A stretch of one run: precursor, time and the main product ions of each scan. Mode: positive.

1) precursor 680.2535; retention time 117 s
[365.135,100.0]
[337.105,51.9]
[366.139,23.5]
[338.106,13.5]
[365.055,5.2]
[365.086,3.2]
[438.108,2.6]
[367.143,2.4]
[209.152,2.3]
[163.977,2.0]
[376.142,2.0]
[396.943,2.0]
[483.883,1.9]
[647.004,1.9]
[579.717,1.8]
[590.928,1.8]
[149.064,1.7]
[366.057,1.7]
[585.526,1.7]
[295.083,1.7]
[384.929,1.7]
[407.060,1.6]

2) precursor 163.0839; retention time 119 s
[105.034,100.0]
[93.069,14.8]
[117.056,10.0]
[91.051,7.8]
[81.001,7.4]

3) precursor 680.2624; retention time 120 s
[365.137,100.0]
[337.106,51.2]
[366.137,28.5]
[338.109,14.8]
[367.142,4.0]
[365.080,2.8]
[334.105,2.5]
[580.780,2.3]
[537.640,2.2]
[399.099,2.1]
[510.767,2.0]
[451.934,2.0]
[489.017,2.0]
[336.911,1.9]
[635.093,1.9]
[599.037,1.8]
[164.957,1.7]
[362.420,1.7]
[518.611,1.7]
[339.119,1.7]
[344.886,1.7]
[611.932,1.7]

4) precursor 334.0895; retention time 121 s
[149.059,100.0]
[105.030,28.7]
[150.065,18.4]
[334.092,9.4]
[215.021,6.7]
[311.871,6.4]
[290.939,5.1]
[285.061,4.9]
[214.998,4.3]
[301.012,4.2]
[205.048,4.0]
[313.197,3.7]
[151.090,3.6]
[247.869,3.6]
[306.130,3.4]
[77.038,3.3]
[95.046,3.3]
[197.020,3.3]
[322.822,3.1]

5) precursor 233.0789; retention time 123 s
[233.077,100.0]
[209.068,15.1]
[197.012,9.0]
[179.000,8.6]
[105.033,7.1]
[215.020,6.7]
[188.922,4.8]
[207.062,4.1]
[218.076,4.1]
[221.011,4.0]
[210.080,3.6]
[208.985,3.4]
[98.984,3.1]
[162.996,3.1]
[173.017,3.0]
[192.964,2.4]

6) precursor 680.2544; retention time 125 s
[365.136,100.0]
[337.106,41.7]
[366.138,21.3]
[338.109,13.7]
[208.101,3.1]
[367.150,3.0]
[422.858,2.9]
[409.087,2.6]
[341.045,2.4]
[525.917,2.3]
[257.909,2.2]
[637.144,2.2]
[365.004,2.1]
[337.862,2.0]
[365.210,2.0]
[555.201,2.0]
[561.528,1.9]
[578.804,1.9]
[647.080,1.9]
[140.030,1.7]
[600.811,1.7]
[637.558,1.7]

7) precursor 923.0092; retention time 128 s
[923.010,100.0]
[677.977,53.0]
[789.988,45.0]
[565.967,20.5]
[678.975,12.3]
[545.961,11.4]
[250.911,8.5]
[339.935,8.2]
[245.943,8.1]
[453.946,8.1]
[790.997,8.1]
[247.933,7.7]
[321.925,7.0]
[657.967,6.8]
[182.971,6.3]
[229.918,6.0]
[256.966,5.6]
[433.938,5.3]
[319.931,5.2]
[451.947,5.2]
[341.936,5.0]
[342.917,4.7]

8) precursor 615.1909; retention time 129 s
[337.104,100.0]
[338.108,28.3]
[105.031,10.8]
[430.499,9.1]
[336.995,8.6]
[479.005,7.2]
[516.424,6.5]
[516.846,6.5]
[417.088,5.7]
[334.103,5.3]
[448.910,5.3]
[546.182,5.1]
[596.031,5.1]
[371.078,4.9]
[579.574,4.9]
[582.255,4.9]
[455.989,4.6]
[595.895,4.6]
[236.036,4.4]
[443.192,4.2]
[317.051,4.0]
[339.129,4.0]

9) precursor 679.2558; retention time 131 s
[365.136,100.0]
[337.103,64.3]
[366.140,24.5]
[338.106,13.8]
[367.141,3.3]
[297.237,3.1]
[365.092,2.9]
[491.000,2.5]
[598.891,2.1]
[380.863,2.0]
[481.061,2.0]
[485.081,1.9]
[658.227,1.8]
[341.236,1.7]
[363.122,1.7]
[247.000,1.6]
[563.638,1.5]
[320.849,1.5]
[337.041,1.5]
[371.914,1.5]
[452.039,1.5]
[607.379,1.5]

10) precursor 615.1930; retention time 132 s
[337.104,100.0]
[301.071,21.1]
[338.112,18.2]
[423.010,6.9]
[337.047,6.2]
[525.750,5.6]
[347.017,5.2]
[475.080,4.9]
[586.538,4.9]
[163.075,4.3]
[292.070,4.3]
[407.014,4.3]
[468.911,4.2]
[191.993,4.1]
[370.923,3.9]
[281.177,3.6]
[314.981,3.6]
[525.071,3.5]
[319.092,3.4]
[596.063,3.2]
[371.896,3.1]
[136.930,2.9]

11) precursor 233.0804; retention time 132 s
[233.077,100.0]
[105.032,20.2]
[215.020,16.4]
[209.070,7.5]
[106.036,6.9]
[197.012,6.6]
[217.201,4.8]
[218.064,4.1]
[201.973,3.6]
[209.859,3.2]
[179.094,2.8]
[179.003,2.6]
[184.923,2.6]
[210.950,2.3]

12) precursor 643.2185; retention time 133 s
[365.133,100.0]
[366.142,21.1]
[149.062,15.8]
[367.130,14.1]
[484.000,14.1]
[337.112,13.8]
[373.065,13.8]
[405.419,13.8]
[446.517,13.4]
[266.071,12.8]
[166.137,12.1]
[323.056,12.1]
[484.041,11.7]
[301.055,10.7]
[506.007,10.7]
[593.982,10.7]
[453.497,10.1]
[215.023,9.7]
[443.026,9.7]
[370.087,9.4]
[198.023,8.7]
[391.097,8.4]

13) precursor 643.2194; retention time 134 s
[365.139,100.0]
[366.142,39.9]
[628.535,11.7]
[267.048,10.5]
[301.076,9.7]
[367.150,9.2]
[454.986,8.7]
[149.055,8.0]
[333.194,7.7]
[105.029,7.0]
[331.208,7.0]
[361.899,7.0]
[277.998,6.5]
[638.972,6.5]
[432.007,6.0]
[445.466,6.0]
[613.104,6.0]
[157.067,5.7]
[337.107,5.7]
[629.074,5.7]
[179.000,5.5]
[316.126,5.5]

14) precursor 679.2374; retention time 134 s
[365.134,100.0]
[337.106,48.3]
[366.139,28.3]
[338.110,8.6]
[367.142,5.9]
[242.222,2.9]
[407.438,2.7]
[243.100,2.6]
[434.849,2.4]
[365.017,2.3]
[461.299,2.3]
[632.362,2.3]
[391.017,2.1]
[594.884,2.1]
[476.950,2.0]
[555.020,2.0]
[279.091,1.9]
[291.996,1.9]
[442.924,1.9]
[520.984,1.9]
[589.380,1.9]
[676.769,1.8]

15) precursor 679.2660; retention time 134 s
[365.136,100.0]
[337.106,60.4]
[366.138,22.4]
[338.107,22.2]
[367.142,6.5]
[339.108,4.2]
[612.520,3.1]
[337.042,2.7]
[543.583,2.5]
[569.561,2.3]
[488.941,2.2]
[229.099,2.0]
[534.730,2.0]
[540.567,2.0]
[248.975,1.9]
[639.042,1.9]
[287.051,1.8]
[624.019,1.8]
[506.234,1.7]
[622.677,1.7]
[366.072,1.6]
[641.345,1.6]

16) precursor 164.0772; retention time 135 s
[105.032,100.0]
[164.077,52.4]
[106.036,33.2]
[105.015,26.2]
[127.959,13.1]
[106.009,12.2]
[137.016,11.2]
[139.977,11.2]
[131.030,10.8]
[117.966,8.9]
[137.979,8.4]
[151.973,8.4]
[154.019,8.4]

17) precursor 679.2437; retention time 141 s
[365.136,100.0]
[337.104,40.2]
[366.135,23.8]
[338.106,12.9]
[367.138,5.2]
[197.012,3.5]
[191.023,2.8]
[222.817,2.8]
[381.989,2.8]
[566.796,2.8]
[435.474,2.7]
[542.122,2.7]
[529.891,2.6]
[337.062,2.5]
[460.932,2.5]
[390.058,2.4]
[444.129,2.4]
[495.559,2.4]
[185.093,2.1]
[365.714,2.1]
[366.087,2.1]
[428.715,2.0]

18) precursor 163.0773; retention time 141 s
[163.074,100.0]
[105.033,37.8]
[134.982,11.0]
[139.050,10.1]
[149.060,9.8]
[84.958,9.5]
[145.018,9.5]

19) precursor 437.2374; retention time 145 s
[437.237,100.0]
[407.033,10.9]
[434.771,10.3]
[240.044,9.6]
[419.977,9.0]
[149.065,8.3]
[369.098,7.4]
[284.187,6.3]
[317.033,6.3]
[426.157,6.3]
[256.008,6.1]
[424.870,6.1]
[388.888,5.9]
[283.018,5.7]
[286.879,5.5]
[355.056,5.0]
[284.965,4.8]
[406.872,4.8]
[163.078,4.4]
[357.055,4.4]
[191.021,4.2]
[332.006,4.2]

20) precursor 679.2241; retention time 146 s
[365.137,100.0]
[337.104,54.3]
[366.138,21.0]
[338.107,14.1]
[365.080,7.2]
[639.217,2.8]
[362.371,2.7]
[367.137,2.7]
[352.834,2.6]
[456.918,2.6]
[163.076,2.4]
[495.792,2.4]
[640.483,2.4]
[291.969,2.3]
[339.112,2.2]
[149.054,2.0]
[432.815,2.0]
[136.048,1.9]
[406.215,1.9]
[482.941,1.9]
[521.068,1.8]
[551.153,1.8]

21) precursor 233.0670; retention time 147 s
[215.027,100.0]
[197.008,93.7]
[105.031,55.0]
[209.064,47.5]
[155.071,40.0]
[160.994,35.0]
[218.069,32.5]
[210.068,31.2]
[179.002,27.5]
[116.999,26.2]
[158.994,26.2]
[200.057,25.0]
[205.983,25.0]

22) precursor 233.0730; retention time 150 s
[233.077,100.0]
[209.065,15.5]
[105.033,15.4]
[197.016,5.4]
[188.053,5.2]
[206.991,4.8]
[229.938,4.6]
[215.021,4.5]
[218.056,4.5]
[222.041,4.2]
[178.999,4.0]
[208.883,3.4]
[220.985,3.2]
[208.985,2.8]
[207.985,2.4]
[215.072,2.1]

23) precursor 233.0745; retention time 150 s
[105.032,100.0]
[219.034,54.0]
[193.141,44.7]
[190.047,42.1]
[222.132,36.8]
[197.014,35.5]
[154.914,34.2]
[166.945,32.9]
[211.007,31.6]
[230.000,31.6]
[178.991,30.3]
[217.101,28.9]
[181.033,27.6]
[210.269,26.3]
[170.915,25.0]
[188.927,25.0]
[191.182,21.0]

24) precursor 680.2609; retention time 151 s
[365.135,100.0]
[337.105,41.8]
[366.140,27.0]
[367.142,5.8]
[338.111,5.7]
[366.085,2.1]
[367.020,2.1]
[552.527,2.1]
[339.117,2.0]
[455.122,1.9]
[471.698,1.9]
[504.868,1.8]
[567.828,1.8]
[622.199,1.8]
[212.982,1.6]
[596.038,1.6]
[294.991,1.6]
[362.793,1.6]
[364.010,1.5]
[388.893,1.5]
[432.460,1.5]
[442.811,1.5]

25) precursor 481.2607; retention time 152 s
[481.266,100.0]
[337.098,13.3]
[115.956,7.3]
[253.070,6.4]
[353.975,6.0]
[462.834,6.0]
[178.116,5.5]
[200.871,5.5]
[461.420,5.5]
[407.049,5.3]
[239.092,5.1]
[338.040,5.1]
[197.943,4.9]
[254.949,4.9]
[350.359,4.6]
[175.122,4.4]
[437.071,4.4]
[163.074,4.2]
[348.025,4.2]
[409.409,4.2]
[293.141,3.8]
[381.014,3.8]

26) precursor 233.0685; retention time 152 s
[105.032,100.0]
[209.063,60.7]
[197.016,59.6]
[215.024,46.1]
[151.045,42.7]
[206.934,33.7]
[217.111,32.6]
[80.048,31.5]
[203.068,30.4]
[218.067,30.4]
[163.988,29.2]
[135.025,27.0]
[202.954,27.0]
[209.025,25.8]

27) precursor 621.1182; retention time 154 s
[337.103,100.0]
[338.108,21.1]
[551.032,5.0]
[333.976,4.4]
[334.101,3.7]
[459.009,3.7]
[117.024,3.6]
[307.862,3.5]
[336.813,3.5]
[415.068,3.5]
[376.996,3.4]
[254.925,3.2]
[243.052,3.1]
[344.117,3.1]
[366.163,3.1]
[292.318,3.0]
[392.028,2.9]
[89.057,2.6]
[196.994,2.6]
[269.932,2.6]
[282.852,2.6]
[558.996,2.6]

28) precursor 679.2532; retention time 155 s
[365.134,100.0]
[337.104,54.4]
[366.140,30.2]
[338.110,9.9]
[367.146,3.9]
[163.077,3.4]
[340.211,2.3]
[204.072,2.1]
[438.970,2.1]
[469.068,2.1]
[337.043,2.1]
[440.429,2.1]
[572.857,1.9]
[609.203,1.9]
[424.919,1.7]
[247.084,1.6]
[520.427,1.6]
[411.011,1.5]
[470.752,1.5]
[614.560,1.5]
[395.156,1.5]
[639.008,1.5]

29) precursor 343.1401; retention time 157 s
[163.075,100.0]
[105.034,31.7]
[164.077,13.3]
[149.056,3.7]
[283.030,3.6]
[254.876,3.0]
[318.213,2.9]
[215.146,2.6]
[285.037,2.4]
[303.053,2.4]
[234.960,2.3]
[294.246,2.3]
[329.957,2.3]
[123.114,1.9]
[299.083,1.9]
[190.128,1.7]
[200.985,1.6]
[233.154,1.6]
[127.040,1.5]
[292.801,1.5]
[295.061,1.5]
[340.978,1.5]

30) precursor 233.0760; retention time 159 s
[233.078,100.0]
[209.063,21.1]
[215.020,11.7]
[197.012,10.3]
[105.036,8.3]
[198.016,7.1]
[207.986,4.6]
[178.995,4.4]
[176.009,4.3]
[95.047,4.1]
[216.998,4.1]
[212.953,3.9]
[207.048,3.7]
[221.076,3.5]
[199.934,3.4]
[167.948,3.0]
[212.000,3.0]
[209.956,2.8]

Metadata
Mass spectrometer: maXis
Run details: run type: blank
Data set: Danone fermentation study
Keywords: fecal, fermentation, fermented foods
Accession: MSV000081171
